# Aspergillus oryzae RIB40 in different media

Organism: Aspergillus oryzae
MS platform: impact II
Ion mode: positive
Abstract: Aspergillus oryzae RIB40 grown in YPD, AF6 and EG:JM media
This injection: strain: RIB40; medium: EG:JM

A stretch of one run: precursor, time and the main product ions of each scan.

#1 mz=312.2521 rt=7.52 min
133.0965  100 | 151.1079  89 | 165.1225  88 | 277.2150  77 | 119.0800  66 | 247.2040  64 | 155.1026  63 | 173.1290  59 | 143.0801  58 | 145.0965  57

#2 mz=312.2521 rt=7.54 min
133.0964  100 | 277.2131  84 | 151.1076  80 | 135.1112  74 | 119.0803  73 | 247.2028  66 | 173.1283  65 | 149.1275  58 | 131.0806  57 | 121.0957  55

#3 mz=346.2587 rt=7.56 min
240.2286  100 | 200.1618  27 | 155.1023  22 | 142.1174  21 | 241.2334  20 | 183.1693  19 | 121.0947  15 | 172.1325  13 | 204.9324  12 | 119.0808  11

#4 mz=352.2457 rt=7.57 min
329.3222  100 | 311.3116  96 | 352.2456  46 | 330.3250  31 | 312.3146  27 | 350.2296  22 | 236.1233  13 | 292.2250  13 | 309.2953  8 | 293.2101  8

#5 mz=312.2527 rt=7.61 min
165.1227  100 | 151.1070  32 | 277.2152  29 | 179.1388  21 | 133.0959  21 | 135.1119  17 | 161.1277  15 | 147.1118  12 | 121.0953  12 | 145.0951  12

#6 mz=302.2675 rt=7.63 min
256.2609  100 | 241.2135  37 | 172.8573  34 | 204.9355  28 | 132.9352  24 | 210.0792  22 | 171.8516  20 | 194.9400  18 | 224.2348  17 | 173.8647  17

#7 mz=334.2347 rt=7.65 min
277.8365  100 | 267.8401  75 | 164.8698  68 | 155.1026  62 | 334.2342  60 | 254.8651  59 | 121.0947  56 | 140.9820  49 | 200.0516  49 | 186.1480  44

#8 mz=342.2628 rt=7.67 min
240.2297  100 | 241.2319  27 | 149.0925  21 | 147.1124  18 | 147.0743  16 | 173.1275  15 | 131.0798  15 | 139.0687  15 | 199.1435  15 | 165.0871  14

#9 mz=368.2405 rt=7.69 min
194.1098  100 | 268.2622  74 | 306.2796  42 | 195.1095  29 | 206.1114  24 | 151.1066  23 | 179.1018  23 | 308.2928  23 | 320.2552  23 | 238.2128  22

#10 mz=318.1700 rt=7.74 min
316.2835  100 | 316.3203  51 | 263.2348  49 | 279.2292  45 | 245.2237  31 | 172.1284  29 | 281.2448  26 | 280.2616  25 | 318.1695  22 | 261.2193  21

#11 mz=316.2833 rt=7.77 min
219.1710  100 | 179.1382  67 | 256.2603  42 | 133.0964  37 | 180.1427  32 | 195.1346  32 | 123.1112  31 | 161.1276  28 | 149.1278  27 | 165.1230  27

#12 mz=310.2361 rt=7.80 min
179.1387  100 | 165.1228  37 | 195.1349  35 | 147.1111  30 | 277.2142  24 | 275.2001  22 | 127.1065  19 | 151.1067  17 | 133.0964  17 | 180.1414  16

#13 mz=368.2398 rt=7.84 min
268.2617  100 | 194.1122  38 | 324.3248  35 | 308.2936  31 | 151.0925  31 | 228.0286  31 | 131.9236  30 | 220.1273  27 | 149.0905  27 | 335.2334  26

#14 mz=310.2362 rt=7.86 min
275.1984  100 | 179.1393  67 | 149.0908  62 | 165.1221  57 | 209.1132  52 | 135.1114  51 | 247.2029  44 | 293.2074  41 | 259.2030  40 | 137.0905  40

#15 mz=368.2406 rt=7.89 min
268.2612  100 | 308.2931  69 | 206.1102  57 | 194.1112  48 | 252.1188  38 | 259.1640  27 | 195.1138  24 | 253.9946  24 | 253.1221  23 | 170.1158  21

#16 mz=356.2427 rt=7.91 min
329.3225  100 | 311.3112  97 | 292.2257  89 | 293.2094  88 | 330.3256  63 | 275.1982  49 | 312.3147  45 | 310.2371  41 | 352.3395  33 | 172.1282  27

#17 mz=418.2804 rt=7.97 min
229.1403  100 | 227.0577  35 | 155.1020  31 | 226.0495  16 | 251.1229  13 | 225.0418  12 | 383.2433  12 | 230.1435  10 | 272.0565  9 | 401.2183  8

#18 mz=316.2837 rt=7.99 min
255.2298  100 | 256.2336  21 | 133.0953  16 | 119.0801  16 | 245.2249  13 | 219.2077  10 | 147.1122  9 | 219.1707  9 | 175.1442  9 | 155.1029  9

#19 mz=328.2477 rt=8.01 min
165.1223  100 | 181.1180  72 | 277.2149  55 | 135.1117  55 | 153.1227  55 | 163.1071  35 | 179.1393  35 | 133.0961  28 | 151.1075  25 | 161.1279  23

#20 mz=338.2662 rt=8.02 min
240.2307  100 | 338.2651  81 | 336.2485  81 | 261.2179  60 | 133.0975  46 | 280.2613  44 | 153.0867  41 | 168.8621  40 | 323.2420  35 | 145.0960  32

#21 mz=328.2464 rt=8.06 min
165.1226  100 | 179.1391  67 | 135.1120  55 | 181.1176  49 | 153.1234  45 | 163.1068  37 | 195.1338  35 | 133.0970  33 | 277.2155  31 | 121.0957  28

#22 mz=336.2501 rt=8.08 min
172.8584  100 | 336.2491  77 | 166.8980  76 | 334.2351  72 | 121.0963  71 | 183.0312  46 | 202.1186  43 | 217.8646  42 | 149.1278  41 | 243.1338  41

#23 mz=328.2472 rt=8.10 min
179.1389  100 | 284.2932  46 | 195.1341  38 | 135.0753  20 | 151.1073  16 | 149.0906  16 | 133.0962  15 | 193.1544  14 | 165.1226  13 | 121.0965  12

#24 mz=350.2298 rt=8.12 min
234.1082  100 | 248.1228  68 | 206.1142  50 | 192.0952  37 | 275.1968  35 | 137.0747  34 | 121.0967  33 | 222.1080  32 | 194.1113  31 | 149.1273  30

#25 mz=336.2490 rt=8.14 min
284.2932  100 | 285.2967  57 | 332.3148  12 | 333.3187  6 | 286.2987  5 | 314.3042  4 | 315.3078  3 | 270.2765  2 | 336.2498  2

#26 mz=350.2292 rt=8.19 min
305.2919  100 | 145.0123  53 | 155.1017  51 | 234.1061  51 | 307.3112  44 | 236.1229  42 | 306.2942  38 | 154.9975  36 | 329.2898  35 | 347.1492  35

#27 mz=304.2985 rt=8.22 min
212.2338  100 | 304.2982  18 | 213.2372  16

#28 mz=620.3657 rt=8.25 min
336.2498  100 | 227.1245  73 | 332.2191  70 | 290.2073  66 | 292.2237  54 | 415.2345  48 | 275.1981  44 | 397.2251  36 | 350.2306  33 | 416.2394  31

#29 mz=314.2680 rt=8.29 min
255.2295  100 | 296.2928  99 | 159.0152  77 | 149.0914  69 | 145.0963  64 | 151.1064  59 | 121.0961  54 | 155.1019  51 | 261.2179  45 | 135.0756  43

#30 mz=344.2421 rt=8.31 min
240.2287  100 | 155.1023  57 | 141.0863  40 | 135.0754  29 | 121.0967  26 | 255.2294  22 | 152.1021  22 | 173.1283  21 | 243.2080  20 | 158.1136  19

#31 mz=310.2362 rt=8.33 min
159.0158  100 | 247.2034  69 | 193.1190  39 | 293.2081  38 | 179.1381  38 | 149.0915  35 | 135.1121  32 | 275.1987  32 | 155.1011  30 | 151.1066  28

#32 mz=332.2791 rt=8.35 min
284.2919  100 | 155.1021  91 | 159.0158  64 | 121.0956  59 | 135.1122  54 | 179.1383  43 | 277.8338  41 | 151.1060  39 | 164.8680  39 | 165.1240  38

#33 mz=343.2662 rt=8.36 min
240.2287  100 | 141.0847  34 | 155.1019  32 | 296.2924  29 | 147.1115  26 | 121.0956  24 | 152.1024  22 | 135.0759  21 | 142.1175  21 | 161.1284  21

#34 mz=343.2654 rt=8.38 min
296.2936  100 | 240.2295  56 | 139.0709  34 | 156.0974  23 | 135.1115  16 | 297.2961  14 | 155.1032  14 | 135.0753  12 | 255.2281  12 | 128.1024  11

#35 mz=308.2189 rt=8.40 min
247.2030  100 | 165.1228  36 | 163.1073  31 | 275.1990  31 | 181.1183  29 | 159.0155  20 | 308.2190  19 | 248.2056  16 | 149.0910  16 | 193.1182  16

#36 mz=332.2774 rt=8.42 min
155.1020  100 | 277.2153  28 | 172.1290  21 | 278.2177  20 | 330.2023  18 | 330.3358  14 | 330.2992  13 | 279.2294  13 | 156.1049  13 | 294.2418  12

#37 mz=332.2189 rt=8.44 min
332.2189  100 | 155.1021  35 | 277.2143  24 | 330.2039  16 | 330.2987  13 | 261.2189  11 | 294.2410  10 | 278.2177  10 | 295.2253  8 | 279.2302  7

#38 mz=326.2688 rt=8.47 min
161.1278  100 | 165.1223  81 | 133.0966  80 | 175.1443  72 | 135.1117  71 | 179.1389  64 | 169.1175  63 | 131.0803  62 | 247.2041  57 | 195.1338  55

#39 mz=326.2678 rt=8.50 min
121.0967  100 | 133.0954  92 | 179.1389  90 | 119.0801  63 | 147.1118  62 | 156.0974  59 | 139.0696  58 | 165.1229  54 | 125.0912  48 | 135.1120  47

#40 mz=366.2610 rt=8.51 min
320.2552  100 | 194.1111  81 | 268.2619  51 | 324.3246  47 | 318.2376  29 | 280.1506  24 | 210.1048  23 | 180.0954  20 | 155.0006  15 | 275.8343  15

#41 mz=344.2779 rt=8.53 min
280.2617  100 | 263.2347  75 | 281.2463  48 | 245.2237  47 | 298.2722  36 | 325.2548  25 | 299.2565  19 | 264.2385  18 | 344.2778  12 | 279.2309  12

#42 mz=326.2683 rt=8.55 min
179.1386  100 | 133.0956  88 | 147.1113  75 | 175.1444  62 | 119.0800  61 | 247.2026  57 | 121.0974  57 | 149.0908  55 | 137.0907  50 | 227.1720  50

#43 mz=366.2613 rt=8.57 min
320.2556  100 | 324.3239  27 | 268.2622  26 | 194.1106  26 | 321.2582  21 | 176.1386  14 | 322.3130  12 | 308.2961  12 | 318.2407  11 | 366.2601  11

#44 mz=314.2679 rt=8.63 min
155.1025  100 | 183.1340  91 | 255.2292  91 | 248.2067  90 | 247.2031  89 | 159.0158  70 | 219.1711  55 | 251.2350  47 | 179.1406  43 | 149.0927  43

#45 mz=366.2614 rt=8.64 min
320.2543  100 | 194.1114  42 | 324.3252  37 | 321.2583  17 | 165.9429  14 | 268.2621  13 | 253.9929  13 | 176.1363  12 | 318.2390  11 | 195.9277  11

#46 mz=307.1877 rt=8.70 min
247.2031  100 | 248.2069  24 | 179.1389  20 | 212.2342  16 | 149.0915  14 | 172.8570  13 | 275.1983  13 | 293.2083  10 | 169.1182  10 | 245.1862  10

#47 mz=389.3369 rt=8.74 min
263.2346  100 | 149.0179  89 | 245.2226  83 | 283.2614  60 | 280.2613  49 | 387.2733  37 | 281.2493  34 | 170.1127  29 | 189.1232  29 | 246.2296  29

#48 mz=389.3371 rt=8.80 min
283.2608  100 | 245.2240  100 | 263.2364  61 | 149.0181  58 | 180.9763  31 | 387.2752  25 | 147.1113  23 | 179.1739  22 | 178.9615  22 | 175.1435  22

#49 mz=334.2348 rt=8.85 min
240.2658  100 | 332.3306  27 | 241.2690  18

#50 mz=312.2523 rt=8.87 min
247.2033  100 | 179.1389  23 | 169.1178  14 | 165.1221  14 | 131.0804  14 | 119.0801  14 | 145.0957  13 | 248.2061  13 | 149.0930  12 | 275.1986  12

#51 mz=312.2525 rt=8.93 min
277.2146  100 | 293.2095  95 | 275.1989  74 | 247.2026  67 | 279.2301  64 | 295.2247  36 | 155.1019  25 | 261.2196  25 | 278.2180  21 | 294.2137  20

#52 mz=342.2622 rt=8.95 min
280.2619  100 | 263.2348  72 | 279.2299  67 | 245.2235  52 | 281.2452  37 | 261.2191  33 | 298.2726  25 | 296.2568  21 | 281.2638  20 | 340.3563  19

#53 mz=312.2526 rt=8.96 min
247.2025  100 | 155.1025  23 | 248.2063  23 | 275.1983  22 | 163.1068  18 | 121.0957  18 | 133.0962  17 | 149.0908  17 | 255.2282  17 | 193.1554  16

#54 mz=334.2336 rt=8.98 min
240.2658  100 | 234.0886  33 | 332.3309  33 | 254.8663  21 | 249.8279  20 | 267.8405  18 | 241.2722  15 | 320.1266  15 | 250.8306  15 | 276.1565  13

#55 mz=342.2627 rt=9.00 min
135.1116  100 | 159.1119  54 | 243.2075  53 | 240.2298  50 | 163.1435  49 | 283.2629  47 | 340.3571  47 | 155.1026  46 | 261.2188  45 | 167.1384  45

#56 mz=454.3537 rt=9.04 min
155.1015  100 | 277.2150  72 | 156.0975  66 | 226.0488  62 | 452.4852  51 | 172.1285  51 | 263.2356  51 | 227.0580  41 | 245.2232  40 | 244.0603  40

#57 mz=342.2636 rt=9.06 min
135.1115  100 | 340.3564  63 | 149.1278  61 | 240.2293  57 | 261.2188  56 | 141.9530  54 | 163.1428  49 | 121.0965  49 | 119.0809  47 | 283.2622  47

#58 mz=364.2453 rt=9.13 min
324.3247  100 | 364.2454  22 | 320.2538  20 | 318.2381  15 | 321.2579  5 | 194.1105  4 | 319.2436  3 | 244.1541  3 | 135.0749  2 | 136.1141  2

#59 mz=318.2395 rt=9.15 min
219.1704  100 | 255.2295  95 | 183.9973  79 | 155.9909  76 | 318.2399  46 | 256.2339  42 | 170.0079  39 | 170.1207  34 | 158.0058  34 | 133.0953  33

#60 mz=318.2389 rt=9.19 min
255.2292  100 | 318.2386  99 | 155.9909  70 | 219.1703  59 | 158.0051  43 | 184.8585  43 | 256.2334  39 | 175.9964  34 | 137.0914  33 | 170.0088  31
